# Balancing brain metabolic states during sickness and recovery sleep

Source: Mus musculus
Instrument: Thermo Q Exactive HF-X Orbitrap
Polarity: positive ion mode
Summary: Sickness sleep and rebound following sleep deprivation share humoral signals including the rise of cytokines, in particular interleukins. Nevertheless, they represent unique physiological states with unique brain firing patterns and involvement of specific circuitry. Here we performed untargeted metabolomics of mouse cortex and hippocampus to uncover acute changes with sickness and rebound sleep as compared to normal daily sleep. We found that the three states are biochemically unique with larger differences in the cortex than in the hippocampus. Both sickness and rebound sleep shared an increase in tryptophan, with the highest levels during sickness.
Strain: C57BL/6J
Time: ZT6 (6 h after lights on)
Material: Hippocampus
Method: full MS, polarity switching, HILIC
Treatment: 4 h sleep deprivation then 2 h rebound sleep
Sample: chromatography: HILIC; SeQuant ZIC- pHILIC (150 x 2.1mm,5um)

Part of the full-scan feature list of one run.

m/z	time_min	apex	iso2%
126.066	4.25	1.6e6	-
151.098	4.25	1.4e6	-
163.098	4.25	1.4e6	-
152.082	4.25	1.1e6	-
113.071	4.25	1.1e6	-
217.119	4.25	1.1e6	-
206.103	4.25	1.1e6	-
97.076	4.25	8.9e5	-
138.066	4.25	8.8e5	-
220.119	4.25	8.3e5	-
141.077	4.25	7.7e5	-
125.082	4.25	7.5e5	-
95.060	4.25	7.4e5	-
108.056	4.25	7.3e5	-
195.088	4.25	7.0e5	-
154.097	4.25	6.2e5	-
148.087	4.25	5.7e5	-
111.055	4.25	5.6e5	-
209.103	4.25	5.5e5	-
117.066	4.25	5.5e5	-
204.124	4.25	5.2e5	-
128.082	4.25	5.2e5	-
150.066	4.25	4.3e5	-
127.087	4.25	4.2e5	-
100.051	4.25	4.0e5	-
208.108	4.25	3.9e5	-
246.134	4.25	3.7e5	-
145.097	4.25	3.7e5	-
102.066	4.25	3.6e5	-
244.132	4.25	3.3e5	-
190.097	4.25	3.3e5	-
183.124	4.25	3.2e5	-
463.221	4.25	2.9e5	-
100.039	4.25	2.9e5	-
129.066	4.25	2.9e5	-
85.076	4.27	2.0e6	-
289.248	4.27	3.0e5	-
411.167	4.27	2.6e5	-
137.081	4.29	4.6e6	-
114.076	4.29	4.8e5	-
111.080	4.29	2.7e5	-
412.163	4.33	8.2e5	-
258.170	4.33	6.9e5	-
199.037	4.33	6.6e5	-
276.180	4.33	5.2e5	-
317.099	4.35	4.9e6	-
325.153	4.35	4.0e5	-
331.222	4.35	3.8e5	-
227.125	4.35	3.3e5	-
212.121	4.35	2.9e5	-
212.071	4.35	2.9e5	-
85.076	4.38	3.4e6	-
98.071	4.38	3.3e6	-
112.087	4.38	2.2e6	-
110.071	4.38	1.8e6	-
126.102	4.38	1.4e6	-
122.071	4.38	1.3e6	-
97.076	4.38	1.2e6	-
151.098	4.38	1.1e6	-
99.055	4.38	1.1e6	-
111.092	4.38	9.6e5	-
103.087	4.38	9.0e5	-
115.063	4.38	8.6e5	-
163.098	4.38	5.1e5	-
138.103	4.38	4.5e5	-
149.082	4.38	4.2e5	-
101.035	4.38	4.0e5	-
109.076	4.38	3.8e5	-
128.118	4.38	3.8e5	-
283.140	4.38	3.6e5	-
172.072	4.38	3.0e5	-
178.109	4.38	2.7e5	-
71.049	4.40	1.3e6	-
114.068	4.40	9.9e5	-
114.068	4.40	7.8e5	-
212.099	4.40	6.9e5	-
114.076	4.40	6.9e5	-
114.069	4.40	4.3e5	-
340.177	4.44	2.8e5	-
123.117	4.46	5.5e5	-
236.117	4.46	3.2e5	-
135.102	4.48	3.2e6	-
254.140	4.48	2.7e6	-
237.114	4.48	1.5e6	-
253.144	4.48	5.7e5	-
160.097	4.50	2.3e6	-
115.087	4.52	4.4e5	-
125.071	4.54	4.4e6	-
384.203	4.54	3.9e6	-
241.203	4.54	3.4e6	-
528.262	4.54	4.1e5	-
451.245	4.54	3.0e5	-
303.122	4.55	3.4e6	-
137.094	4.55	1.0e6	-
383.207	4.55	8.6e5	-
302.125	4.55	7.7e5	-
447.181	4.55	4.1e5	-
154.123	4.55	2.7e5	-
160.097	4.57	3.3e6	-
135.102	4.57	3.1e6	-
356.154	4.59	2.8e5	-
137.094	4.61	1.0e6	-
319.096	4.61	7.4e5	-
171.113	4.63	5.7e6	-
159.063	4.63	2.8e6	-
423.182	4.63	2.1e6	-
137.078	4.63	1.4e6	-
158.118	4.63	8.6e5	-
263.129	4.65	3.6e6	-
228.232	4.65	2.3e6	-
80.049	4.65	1.3e6	-
424.203	4.65	9.0e5	-
215.108	4.65	5.0e5	-
111.044	4.65	4.8e5	-
442.225	4.65	4.0e5	-
256.147	4.65	3.4e5	-
197.128	4.65	3.3e5	-
160.097	4.67	4.3e6	-
425.199	4.67	1.8e6	-
297.170	4.67	1.7e6	-
85.076	4.67	1.3e6	-
82.065	4.67	9.9e5	-
245.119	4.67	9.6e5	-
262.133	4.67	8.4e5	-
266.123	4.67	4.0e5	-
187.108	4.67	4.0e5	-
186.093	4.67	3.3e5	-
112.076	4.69	8.8e5	-
89.060	4.69	8.6e5	-
135.102	4.70	2.9e6	-
166.072	4.70	1.2e6	-
154.111	4.70	3.4e5	-
445.164	4.70	3.2e5	-
255.144	4.72	3.4e6	-
137.084	4.72	1.1e6	-
304.299	4.72	3.8e5	-
456.246	4.72	3.7e5	-
426.202	4.72	3.4e5	-
281.146	4.72	3.3e5	-
137.087	4.72	3.2e5	-
135.102	4.76	3.1e6	-
130.050	4.76	2.8e6	-
85.076	4.76	2.3e6	-
103.087	4.76	7.2e5	-
194.084	4.78	3.6e6	-
182.160	4.78	1.4e6	-
129.105	4.78	1.1e6	-
446.219	4.78	4.0e5	-
257.084	4.78	2.7e5	-
124.097	4.82	1.5e6	-
258.081	4.82	9.1e5	-
125.036	4.82	2.8e5	-
113.034	4.84	5.5e6	-
218.139	4.84	4.0e6	-
245.077	4.84	1.8e6	-
267.058	4.84	5.4e5	-
197.113	4.85	5.1e6	-
205.099	4.85	2.9e5	-
85.076	4.89	9.4e5	-
130.086	4.91	1.4e6	-
229.154	4.91	5.6e5	-
132.102	4.93	1.6e6	-
125.071	4.95	4.2e6	-
118.086	4.95	2.8e6	-
98.071	4.95	1.2e6	-
140.082	4.95	4.6e5	-
102.066	4.97	5.5e6	-
85.076	4.97	5.5e6	-
101.071	4.97	1.8e6	10
103.087	4.97	1.5e6	-
112.087	4.97	1.1e6	-
110.071	4.97	8.2e5	-
97.076	4.97	6.6e5	-
122.071	4.97	5.1e5	-
87.055	4.97	3.7e5	-
101.035	4.97	3.4e5	-
115.087	4.97	2.8e5	-
163.098	4.97	2.7e5	-
120.081	5.00	5.9e6	24
330.059	5.00	2.1e6	-
122.069	5.02	8.9e5	-
111.081	5.02	3.8e5	-
85.076	5.04	3.2e6	-
98.071	5.04	1.8e6	-
99.055	5.04	1.1e6	-
103.087	5.04	7.9e5	-
97.076	5.04	4.9e5	-
111.092	5.04	2.7e5	-
110.071	5.06	5.9e5	-
121.084	5.08	9.5e5	-
121.061	5.08	4.0e5	-
137.058	5.08	3.9e5	-
273.084	5.08	3.8e5	-
305.189	5.08	2.7e5	-
111.081	5.10	1.2e6	-
159.028	5.10	4.6e5	-
166.103	5.10	2.7e5	-
240.109	5.12	1.8e6	-
85.076	5.14	2.3e6	-
103.087	5.14	9.0e5	-
